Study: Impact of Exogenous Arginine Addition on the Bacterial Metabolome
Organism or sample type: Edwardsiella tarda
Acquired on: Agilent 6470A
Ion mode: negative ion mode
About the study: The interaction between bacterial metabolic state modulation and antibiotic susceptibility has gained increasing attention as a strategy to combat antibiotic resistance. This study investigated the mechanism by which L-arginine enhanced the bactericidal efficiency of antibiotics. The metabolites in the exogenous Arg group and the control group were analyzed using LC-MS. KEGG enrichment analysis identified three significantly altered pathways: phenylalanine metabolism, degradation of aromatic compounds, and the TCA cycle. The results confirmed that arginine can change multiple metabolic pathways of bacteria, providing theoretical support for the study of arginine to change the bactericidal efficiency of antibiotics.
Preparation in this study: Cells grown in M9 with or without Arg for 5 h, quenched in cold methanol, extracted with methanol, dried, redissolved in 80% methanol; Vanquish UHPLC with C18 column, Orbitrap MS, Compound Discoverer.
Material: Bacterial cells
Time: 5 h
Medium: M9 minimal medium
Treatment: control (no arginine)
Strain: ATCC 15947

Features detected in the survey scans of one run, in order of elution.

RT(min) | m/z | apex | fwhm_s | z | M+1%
5.66 | 508.3133 | 1.0e6 | 4 | - | -
5.66 | 484.2564 | 1.0e6 | 3 | - | -
5.66 | 154.0624 | 8.8e5 | 4 | - | -
5.66 | 631.2194 | 8.0e5 | 3 | - | -
5.66 | 413.2768 | 7.5e5 | 6 | - | -
5.66 | 174.0550 | 7.4e5 | 2 | - | -
5.66 | 166.0216 | 7.2e5 | 2 | - | -
5.66 | 445.2449 | 6.9e5 | 8 | - | -
5.67 | 172.0969 | 5.8e6 | 5 | - | -
5.67 | 459.2458 | 2.9e6 | 5 | 1 | 21
5.67 | 264.0875 | 1.5e6 | 4 | - | -
5.67 | 334.1769 | 1.0e6 | 5 | - | -
5.67 | 118.0285 | 8.9e5 | 4 | - | -
5.67 | 763.3430 | 7.9e5 | 2 | - | -
5.67 | 871.4579 | 7.9e5 | 2 | - | -
5.67 | 240.0848 | 6.8e5 | 6 | - | -
5.67 | 130.0860 | 6.4e5 | 3 | - | -
5.68 | 217.0114 | 3.7e6 | 4 | - | -
5.68 | 719.2902 | 2.3e6 | 4 | 1 | 40
5.68 | 804.3688 | 1.4e6 | 4 | 2 | 82
5.68 | 239.0137 | 1.3e6 | 43 | - | -
5.68 | 567.3507 | 1.2e6 | 11 | - | -
5.68 | 662.3165 | 9.9e5 | 3 | - | -
5.68 | 187.0379 | 8.9e5 | 16 | - | -
5.68 | 431.1931 | 7.0e5 | 2 | - | -
5.69 | 672.3365 | 5.7e6 | 4 | 1 | 38
5.69 | 580.2963 | 5.5e6 | 4 | 1 | 32
5.69 | 329.1239 | 3.8e6 | 4 | - | -
5.69 | 280.9521 | 3.7e6 | 4 | - | -
5.69 | 243.0882 | 2.6e6 | 5 | - | -
5.69 | 283.1184 | 2.0e6 | 4 | - | -
5.69 | 615.3358 | 1.9e6 | 4 | - | -
5.69 | 475.2554 | 1.6e6 | 4 | - | -
5.69 | 421.1361 | 1.5e6 | 4 | - | -
5.69 | 694.3177 | 1.2e6 | 3 | - | -
5.69 | 692.3054 | 1.1e6 | 4 | - | -
5.69 | 648.2838 | 1.0e6 | 3 | - | -
5.69 | 843.4268 | 9.8e5 | 3 | - | -
5.69 | 376.2237 | 9.3e5 | 4 | - | -
5.69 | 502.2669 | 8.7e5 | 2 | - | -
5.69 | 760.8525 | 6.8e5 | 2 | - | -
5.69 | 204.0658 | 6.7e5 | 4 | - | -
5.69 | 540.3398 | 6.5e5 | 2 | - | -
5.70 | 144.9223 | 4.4e6 | 39 | - | -
5.70 | 162.9975 | 4.4e6 | 17 | - | -
5.70 | 317.0042 | 4.0e6 | 65 | - | -
5.70 | 375.1305 | 3.6e6 | 6 | 1 | 20
5.70 | 257.0048 | 3.5e6 | 33 | - | -
5.70 | 255.0257 | 3.4e6 | 28 | - | -
5.70 | 188.9970 | 2.8e6 | 28 | - | -
5.70 | 174.9975 | 2.4e6 | 19 | - | -
5.70 | 439.2921 | 2.2e6 | 4 | - | -
5.70 | 392.1824 | 1.6e6 | 5 | - | -
5.70 | 340.1873 | 1.6e6 | 5 | - | -
5.70 | 695.3320 | 1.6e6 | 3 | 2 | 58
5.70 | 796.3720 | 1.5e6 | 3 | 2 | 78
5.70 | 1084.0604 | 1.3e6 | 4 | 2 | 115
5.70 | 590.3198 | 1.2e6 | 3 | - | -
5.70 | 332.1247 | 1.2e6 | 5 | - | -
5.70 | 313.0310 | 1.1e6 | 34 | - | -
5.70 | 658.2398 | 1.0e6 | 2 | - | -
5.70 | 219.0081 | 8.7e5 | 33 | - | -
5.70 | 221.0235 | 6.9e5 | 18 | - | -
5.70 | 274.0200 | 6.7e5 | 10 | - | -
5.70 | 187.0603 | 6.7e5 | 2 | - | -
5.71 | 265.0691 | 5.5e6 | 4 | - | -
5.71 | 235.0607 | 3.1e6 | 4 | - | -
5.71 | 195.0630 | 3.0e6 | 4 | - | -
5.71 | 351.1210 | 1.4e6 | 5 | - | -
5.71 | 159.0441 | 1.2e6 | 4 | - | -
5.71 | 542.3190 | 1.2e6 | 8 | - | -
5.71 | 333.0563 | 9.6e5 | 3 | - | -
5.71 | 231.1232 | 9.0e5 | 4 | - | -
5.71 | 883.4175 | 7.3e5 | 3 | - | -
5.71 | 383.0342 | 7.0e5 | 21 | - | -
5.72 | 179.0341 | 3.6e6 | 5 | - | -
5.72 | 645.3043 | 1.3e6 | 8 | 1 | 44
5.72 | 859.9256 | 9.1e5 | 2 | 2 | 106
5.72 | 303.0481 | 7.1e5 | 3 | - | -
5.73 | 299.0782 | 4.9e6 | 4 | 1 | 14
5.73 | 236.9787 | 2.8e6 | 9 | - | -
5.73 | 436.9703 | 2.0e6 | 23 | - | -
5.73 | 206.0815 | 1.4e6 | 4 | - | -
5.73 | 441.3080 | 1.3e6 | 5 | - | -
5.73 | 345.1187 | 1.3e6 | 4 | - | -
5.73 | 132.9894 | 1.2e6 | 47 | - | -
5.73 | 601.2991 | 1.1e6 | 4 | - | -
5.73 | 356.2552 | 8.9e5 | 4 | - | -
5.73 | 457.2663 | 7.8e5 | 5 | - | -
5.74 | 199.0579 | 4.7e6 | 4 | - | -
5.74 | 119.0489 | 4.5e6 | 4 | - | -
5.74 | 286.9942 | 3.9e6 | 57 | - | -
5.74 | 274.9948 | 3.6e6 | 47 | - | -
5.74 | 147.0440 | 3.4e6 | 4 | - | -
5.74 | 866.3597 | 3.1e6 | 4 | 1 | 54
5.74 | 471.2817 | 2.8e6 | 4 | - | -
5.74 | 152.9957 | 2.1e6 | 43 | - | -
5.74 | 498.3294 | 1.9e6 | 4 | - | -
5.74 | 169.0070 | 1.9e6 | 21 | - | -
5.74 | 1076.5644 | 1.7e6 | 5 | 2 | 74
5.74 | 301.0305 | 1.4e6 | 4 | - | -
5.74 | 205.0285 | 1.2e6 | 32 | - | -
5.74 | 496.9370 | 1.2e6 | 20 | - | -
5.74 | 225.0738 | 9.8e5 | 4 | - | -
5.74 | 815.4540 | 9.0e5 | 4 | - | -
5.74 | 888.3419 | 8.9e5 | 2 | - | -
5.74 | 267.0458 | 7.2e5 | 4 | - | -
5.74 | 415.0404 | 7.1e5 | 10 | - | -
5.74 | 253.0299 | 6.8e5 | 27 | - | -
5.74 | 161.0016 | 6.5e5 | 35 | - | -
5.75 | 473.2759 | 8.3e5 | 5 | - | -
5.75 | 309.9778 | 7.8e5 | 2 | - | -
5.76 | 232.0974 | 1.7e6 | 5 | - | -
5.76 | 696.3950 | 1.3e6 | 4 | - | -
5.76 | 245.1501 | 8.3e5 | 3 | - | -
5.76 | 314.0083 | 8.2e5 | 3 | - | -
5.76 | 189.0760 | 8.2e5 | 4 | - | -
5.76 | 1054.0876 | 6.6e5 | 2 | 2 | 123
5.77 | 273.0354 | 5.6e6 | 4 | - | -
5.77 | 236.0924 | 5.1e6 | 4 | 1 | 12
5.77 | 341.0232 | 2.1e6 | 5 | - | -
5.77 | 327.9881 | 1.4e6 | 4 | - | -
5.77 | 198.9816 | 1.3e6 | 18 | - | -
5.77 | 359.1245 | 1.1e6 | 3 | - | -
5.77 | 270.0957 | 1.0e6 | 3 | - | -
5.77 | 164.0343 | 9.7e5 | 3 | - | -
5.77 | 159.1016 | 9.2e5 | 9 | - | -
5.77 | 205.0472 | 7.8e5 | 2 | - | -
5.77 | 538.3607 | 7.2e5 | 4 | - | -
5.77 | 115.0752 | 6.9e5 | 3 | - | -
5.78 | 684.3370 | 3.0e6 | 4 | 1 | 34
5.78 | 200.1285 | 2.2e6 | 4 | - | -
5.78 | 228.9930 | 1.9e6 | 12 | - | -
5.78 | 285.0283 | 1.3e6 | 4 | - | -
5.78 | 284.9808 | 1.2e6 | 17 | - | -
5.78 | 201.0761 | 1.2e6 | 4 | - | -
5.78 | 351.0708 | 1.0e6 | 3 | - | -
5.78 | 246.9830 | 9.7e5 | 26 | - | -
5.79 | 641.3881 | 9.0e5 | 5 | - | -
5.79 | 482.9750 | 8.9e5 | 3 | - | -
5.79 | 437.9701 | 7.4e5 | 8 | - | -
5.80 | 170.9864 | 4.1e6 | 34 | - | -
5.80 | 225.0071 | 3.7e6 | 6 | - | -
5.80 | 154.9914 | 3.1e6 | 27 | - | -
5.80 | 192.9280 | 1.7e6 | 49 | - | -
5.80 | 191.0126 | 1.7e6 | 39 | - | -
5.80 | 128.9956 | 1.5e6 | 52 | - | -
5.80 | 227.0919 | 1.4e6 | 4 | - | -
5.80 | 135.0050 | 1.1e6 | 22 | - | -
5.80 | 103.9189 | 9.9e5 | 45 | - | -
5.80 | 352.8531 | 8.7e5 | 36 | - | -
5.80 | 1038.2470 | 8.6e5 | 7 | - | -
5.80 | 181.0497 | 8.2e5 | 4 | - | -
5.80 | 390.2396 | 8.2e5 | 3 | - | -
5.80 | 132.8666 | 7.9e5 | 12 | - | -
5.80 | 519.2819 | 7.2e5 | 2 | - | -
5.80 | 104.9526 | 7.1e5 | 15 | - | -
5.81 | 190.9275 | 3.7e6 | 35 | - | -
5.81 | 202.9927 | 2.9e6 | 40 | - | -
5.81 | 453.3079 | 2.4e6 | 4 | - | -
5.81 | 190.9925 | 2.2e6 | 32 | - | -
5.81 | 302.9847 | 1.6e6 | 7 | - | -
5.81 | 217.0083 | 1.2e6 | 31 | - | -
5.81 | 137.0007 | 9.4e5 | 22 | - | -
5.81 | 269.0413 | 8.6e5 | 20 | - | -
5.81 | 219.0444 | 8.1e5 | 17 | - | -
5.81 | 238.9310 | 8.0e5 | 6 | - | -
5.81 | 124.0153 | 7.1e5 | 4 | - | -
5.81 | 864.4307 | 7.1e5 | 2 | - | -
5.81 | 194.9234 | 6.9e5 | 14 | - | -
5.81 | 452.9221 | 6.5e5 | 5 | - | -
5.82 | 127.0752 | 5.0e6 | 4 | - | -
5.82 | 230.0817 | 4.5e6 | 4 | - | -
5.82 | 570.3506 | 4.1e6 | 4 | 1 | 36
5.82 | 261.0360 | 2.5e6 | 6 | - | -
5.82 | 239.0532 | 2.3e6 | 4 | - | -
5.82 | 173.9252 | 2.2e6 | 17 | - | -
5.82 | 231.9310 | 1.5e6 | 68 | - | -
5.82 | 329.0221 | 1.4e6 | 38 | - | -
5.82 | 592.3333 | 1.0e6 | 2 | - | -
5.82 | 298.0693 | 8.6e5 | 2 | - | -
5.82 | 552.3763 | 7.0e5 | 2 | - | -
5.82 | 1060.2285 | 6.7e5 | 5 | - | -
5.83 | 182.9871 | 5.1e6 | 14 | - | -
5.83 | 280.9521 | 4.5e6 | 4 | - | -
5.83 | 177.0547 | 2.5e6 | 5 | - | -
5.83 | 146.9374 | 1.4e6 | 34 | - | -
5.83 | 289.9339 | 1.2e6 | 41 | - | -
5.83 | 446.1119 | 1.0e6 | 3 | - | -
5.83 | 398.1580 | 9.7e5 | 6 | - | -
5.83 | 487.2921 | 9.7e5 | 4 | - | -
5.83 | 147.0051 | 9.6e5 | 30 | - | -
5.83 | 620.2941 | 8.1e5 | 3 | - | -
5.84 | 135.0439 | 3.3e6 | 4 | - | -
5.84 | 207.0038 | 2.2e6 | 19 | - | -
5.84 | 221.0032 | 1.9e6 | 37 | - | -
5.84 | 213.0136 | 1.2e6 | 29 | - | -
5.84 | 241.1076 | 6.6e5 | 5 | - | -
5.86 | 343.1393 | 4.1e6 | 4 | - | -
5.86 | 178.9920 | 2.6e6 | 21 | - | -
5.86 | 297.1338 | 2.2e6 | 4 | - | -
5.86 | 283.0205 | 2.1e6 | 25 | - | -
5.86 | 118.9255 | 1.5e6 | 145 | - | -
5.86 | 193.0078 | 1.4e6 | 17 | - | -
5.86 | 219.9509 | 1.2e6 | 57 | - | -
5.86 | 211.9173 | 1.2e6 | 45 | - | -
5.86 | 215.0319 | 1.1e6 | 2 | - | -
5.87 | 193.0498 | 5.8e6 | 5 | - | -
5.87 | 305.0225 | 5.6e6 | 25 | - | -
5.87 | 1075.0603 | 4.5e6 | 4 | 2 | 116
5.87 | 289.0104 | 3.9e6 | 44 | - | -
5.87 | 301.0104 | 3.5e6 | 44 | - | -
5.87 | 334.9950 | 3.2e6 | 67 | - | -
5.87 | 461.2038 | 2.5e6 | 4 | - | -
5.87 | 285.0160 | 1.9e6 | 43 | - | -
5.87 | 166.9915 | 1.7e6 | 29 | - | -
5.87 | 1086.0514 | 1.4e6 | 4 | 2 | 128
5.87 | 371.9003 | 1.3e6 | 62 | - | -
5.87 | 227.0120 | 1.3e6 | 30 | - | -
5.87 | 137.0344 | 1.1e6 | 3 | - | -
5.87 | 258.9155 | 1.0e6 | 24 | - | -
5.87 | 149.0596 | 9.7e5 | 4 | - | -
5.87 | 243.1233 | 8.0e5 | 2 | - | -
5.87 | 365.8873 | 7.8e5 | 12 | - | -
5.87 | 354.2030 | 7.3e5 | 2 | - | -
5.88 | 210.9986 | 3.0e6 | 19 | - | -
5.88 | 253.0098 | 1.9e6 | 42 | - | -
5.88 | 653.4250 | 1.1e6 | 2 | - | -
5.88 | 239.9025 | 9.8e5 | 37 | - | -
5.88 | 286.9766 | 8.1e5 | 7 | - | -
5.88 | 326.9028 | 8.0e5 | 16 | - | -
5.88 | 181.0069 | 7.8e5 | 22 | - | -
5.89 | 225.0613 | 5.1e6 | 4 | - | -
5.89 | 377.0470 | 4.4e6 | 4 | - | -
5.89 | 349.0114 | 3.8e6 | 49 | - | -
5.89 | 271.0672 | 3.5e6 | 4 | - | -
5.89 | 287.0319 | 2.6e6 | 22 | - | -
5.89 | 198.9977 | 2.2e6 | 22 | - | -
5.89 | 155.0702 | 1.9e6 | 5 | - | -
5.89 | 380.1573 | 1.9e6 | 4 | - | -
5.89 | 303.0263 | 1.7e6 | 34 | - | -
5.89 | 243.0050 | 1.7e6 | 38 | - | -
5.89 | 245.1389 | 1.3e6 | 4 | - | -
5.89 | 108.0203 | 1.1e6 | 2 | - | -
5.89 | 378.0030 | 7.7e5 | 3 | - | -
5.89 | 317.0420 | 7.1e5 | 14 | - | -
5.89 | 357.0369 | 6.7e5 | 15 | - | -
5.90 | 173.0809 | 5.7e6 | 4 | - | -
5.90 | 277.0665 | 4.5e6 | 4 | - | -
5.90 | 125.0959 | 3.6e6 | 4 | - | -
5.90 | 234.9991 | 2.8e6 | 38 | - | -
5.90 | 146.9862 | 2.0e6 | 65 | - | -
5.90 | 164.9958 | 2.0e6 | 35 | - | -
5.90 | 345.0535 | 1.7e6 | 3 | - | -
5.90 | 185.0019 | 1.6e6 | 28 | - | -
5.90 | 173.0018 | 1.4e6 | 48 | - | -
5.90 | 201.1123 | 1.1e6 | 2 | - | -
5.90 | 345.0369 | 1.1e6 | 28 | - | -
5.90 | 413.0420 | 9.8e5 | 4 | - | -
5.90 | 126.9037 | 9.5e5 | 4 | - | -
5.90 | 210.9818 | 9.2e5 | 23 | - | -
5.90 | 284.9735 | 9.0e5 | 4 | - | -
5.91 | 197.0022 | 2.2e6 | 49 | - | -
5.91 | 196.9833 | 2.0e6 | 15 | - | -
5.91 | 363.0272 | 2.0e6 | 50 | - | -
5.91 | 173.0235 | 1.5e6 | 4 | - | -
5.91 | 151.0001 | 9.5e5 | 4 | - | -
5.91 | 299.0317 | 8.1e5 | 11 | - | -
5.91 | 162.9813 | 7.7e5 | 7 | - | -
5.92 | 186.1126 | 6.1e6 | 5 | - | -
5.92 | 319.0011 | 5.2e6 | 44 | - | -
5.92 | 333.0172 | 4.5e6 | 33 | - | -
5.92 | 336.9919 | 4.3e6 | 43 | - | -
5.92 | 214.9929 | 3.5e6 | 41 | - | -
5.92 | 231.0044 | 3.4e6 | 21 | - | -
5.92 | 381.0178 | 3.4e6 | 45 | - | -
5.92 | 271.0005 | 3.3e6 | 32 | - | -
5.92 | 219.0039 | 2.3e6 | 26 | - | -
5.92 | 319.0379 | 2.3e6 | 25 | - | -
5.92 | 315.0267 | 2.2e6 | 31 | - | -
5.92 | 347.0323 | 1.6e6 | 34 | - | -
5.92 | 260.9797 | 1.6e6 | 7 | - | -
5.92 | 886.4483 | 1.2e6 | 3 | - | -
5.92 | 411.1895 | 1.0e6 | 5 | - | -
5.92 | 203.0125 | 8.4e5 | 37 | - | -
5.92 | 422.9909 | 7.1e5 | 10 | - | -
5.92 | 415.0399 | 6.6e5 | 9 | - | -
5.93 | 671.3988 | 6.0e6 | 4 | 1 | 33
5.93 | 271.1160 | 5.9e6 | 4 | - | -
5.93 | 351.0076 | 5.6e6 | 36 | - | -
5.93 | 254.1006 | 5.5e6 | 5 | - | -
5.93 | 367.0018 | 3.9e6 | 53 | - | -
5.93 | 248.9787 | 3.5e6 | 5 | - | -
5.93 | 348.0504 | 2.6e6 | 4 | - | -
5.93 | 193.0836 | 2.6e6 | 4 | - | -
5.93 | 413.0241 | 2.5e6 | 47 | - | -
5.93 | 208.0947 | 2.4e6 | 5 | - | -
5.93 | 339.1031 | 2.4e6 | 4 | - | -
5.93 | 428.2047 | 2.0e6 | 5 | - | -
5.93 | 307.0769 | 1.9e6 | 4 | - | -
5.93 | 395.0336 | 1.8e6 | 38 | - | -
5.93 | 331.0363 | 1.6e6 | 7 | - | -
5.93 | 693.3810 | 1.3e6 | 4 | - | -
5.93 | 217.1074 | 1.2e6 | 2 | - | -
5.93 | 237.0146 | 1.1e6 | 34 | - | -
5.93 | 179.0115 | 1.1e6 | 37 | - | -
5.93 | 301.0595 | 9.9e5 | 3 | - | -
5.93 | 375.0641 | 8.7e5 | 2 | - | -
5.93 | 507.0101 | 6.9e5 | 4 | - | -
5.93 | 201.0133 | 6.6e5 | 10 | - | -
5.94 | 337.0287 | 4.9e6 | 25 | - | -
5.94 | 178.0499 | 4.8e6 | 4 | - | -
5.94 | 189.0161 | 4.2e6 | 4 | - | -
5.94 | 321.0166 | 3.8e6 | 40 | - | -
5.94 | 220.9835 | 3.3e6 | 40 | - | -
5.94 | 304.9857 | 2.9e6 | 44 | - | -
5.94 | 232.9836 | 2.7e6 | 29 | - | -
5.94 | 335.0326 | 1.7e6 | 33 | - | -
5.94 | 322.0878 | 1.6e6 | 6 | - | -
5.94 | 295.0190 | 1.3e6 | 50 | - | -
5.94 | 327.0250 | 1.3e6 | 48 | - | -
5.94 | 301.0474 | 1.0e6 | 17 | - | -
5.94 | 267.0256 | 9.8e5 | 28 | - | -
5.94 | 225.1125 | 9.5e5 | 3 | - | -
5.94 | 122.0315 | 9.0e5 | 3 | - | -
5.94 | 189.1123 | 8.4e5 | 2 | - | -
5.95 | 212.0535 | 5.5e6 | 4 | - | -
5.95 | 137.0595 | 3.6e6 | 4 | - | -
5.95 | 227.0741 | 3.6e6 | 4 | - | -
5.95 | 288.9909 | 2.9e6 | 35 | - | -
5.95 | 345.0600 | 2.4e6 | 2 | - | -
5.95 | 280.0410 | 1.6e6 | 3 | - | -
5.95 | 246.0378 | 1.5e6 | 3 | - | -
5.95 | 256.0587 | 1.5e6 | 4 | - | -
5.95 | 237.0348 | 1.3e6 | 29 | - | -
5.95 | 183.1016 | 1.1e6 | 2 | - | -
5.95 | 259.0189 | 9.6e5 | 34 | - | -
5.95 | 310.0009 | 8.7e5 | 20 | - | -
5.95 | 820.4111 | 8.2e5 | 2 | - | -
5.95 | 329.0419 | 6.9e5 | 8 | - | -
5.95 | 450.9846 | 6.8e5 | 8 | - | -
5.96 | 265.0100 | 2.3e6 | 43 | - | -
5.96 | 427.0398 | 1.3e6 | 38 | - | -
5.96 | 562.2877 | 1.2e6 | 3 | - | -
5.96 | 409.0491 | 7.4e5 | 13 | - | -
5.97 | 282.1318 | 1.7e6 | 4 | - | -
5.97 | 805.3593 | 9.7e5 | 2 | - | -
5.98 | 204.9885 | 5.9e6 | 22 | - | -
5.98 | 228.9893 | 5.5e6 | 12 | - | -
5.98 | 224.9949 | 4.0e6 | 22 | - | -
5.98 | 399.1782 | 1.3e6 | 6 | - | -
5.98 | 330.9837 | 7.3e5 | 5 | - | -
5.98 | 224.9786 | 7.3e5 | 10 | - | -
5.99 | 218.9860 | 4.2e6 | 9 | - | -
5.99 | 245.0019 | 3.5e6 | 23 | - | -
5.99 | 235.0190 | 1.1e6 | 30 | - | -
5.99 | 258.1707 | 1.1e6 | 2 | - | -
6.00 | 179.0340 | 4.5e6 | 5 | - | -
6.00 | 150.0007 | 2.0e6 | 4 | - | -
6.01 | 521.2624 | 2.0e6 | 5 | - | -
6.01 | 247.0200 | 1.8e6 | 16 | - | -
6.01 | 709.1926 | 1.5e6 | 4 | - | -
6.01 | 1086.9718 | 1.0e6 | 4 | 2 | 112
6.02 | 262.9758 | 4.4e6 | 5 | - | -
6.02 | 297.0375 | 3.2e6 | 3 | - | -
6.02 | 208.9834 | 2.5e6 | 19 | - | -
6.02 | 230.9857 | 4.9e6 | 14 | - | -
6.02 | 348.9915 | 3.8e6 | 25 | - | -
6.02 | 272.9966 | 3.6e6 | 34 | - | -
6.02 | 281.9464 | 3.2e6 | 4 | - | -
6.02 | 177.0547 | 2.9e6 | 4 | - | -
6.02 | 340.9851 | 1.9e6 | 45 | - | -
6.02 | 181.0860 | 1.2e6 | 7 | - | -
6.02 | 303.9833 | 1.1e6 | 2 | - | -
6.02 | 382.1630 | 1.0e6 | 6 | - | -
6.02 | 267.9671 | 1.0e6 | 3 | - | -
6.02 | 320.9809 | 9.6e5 | 37 | - | -
6.02 | 465.0371 | 9.0e5 | 33 | - | -
6.03 | 344.9800 | 1.2e6 | 20 | - | -
6.03 | 159.1015 | 1.1e6 | 5 | - | -
6.03 | 182.1176 | 9.6e5 | 2 | - | -
6.03 | 439.0392 | 8.7e5 | 42 | - | -
6.04 | 279.0060 | 4.6e6 | 29 | - | -
6.04 | 242.9857 | 4.2e6 | 24 | - | -
6.04 | 365.0232 | 3.1e6 | 36 | - | -
6.04 | 216.9883 | 2.9e6 | 30 | - | -
6.04 | 286.9762 | 1.9e6 | 5 | - | -
6.04 | 352.9858 | 1.9e6 | 61 | - | -
6.04 | 145.0858 | 1.8e6 | 4 | - | -
6.04 | 259.1547 | 1.3e6 | 2 | - | -
6.04 | 193.9510 | 1.2e6 | 63 | - | -
6.04 | 501.0181 | 1.2e6 | 53 | - | -
6.04 | 367.0386 | 1.1e6 | 32 | - | -
6.04 | 483.0280 | 1.1e6 | 31 | - | -
6.04 | 293.0224 | 1.1e6 | 46 | - | -
6.04 | 342.0067 | 1.0e6 | 22 | - | -
6.04 | 529.0116 | 7.1e5 | 4 | - | -
6.04 | 368.9809 | 6.8e5 | 13 | - | -
6.04 | 154.0497 | 6.4e5 | 8 | - | -
6.05 | 222.9990 | 3.3e6 | 38 | - | -
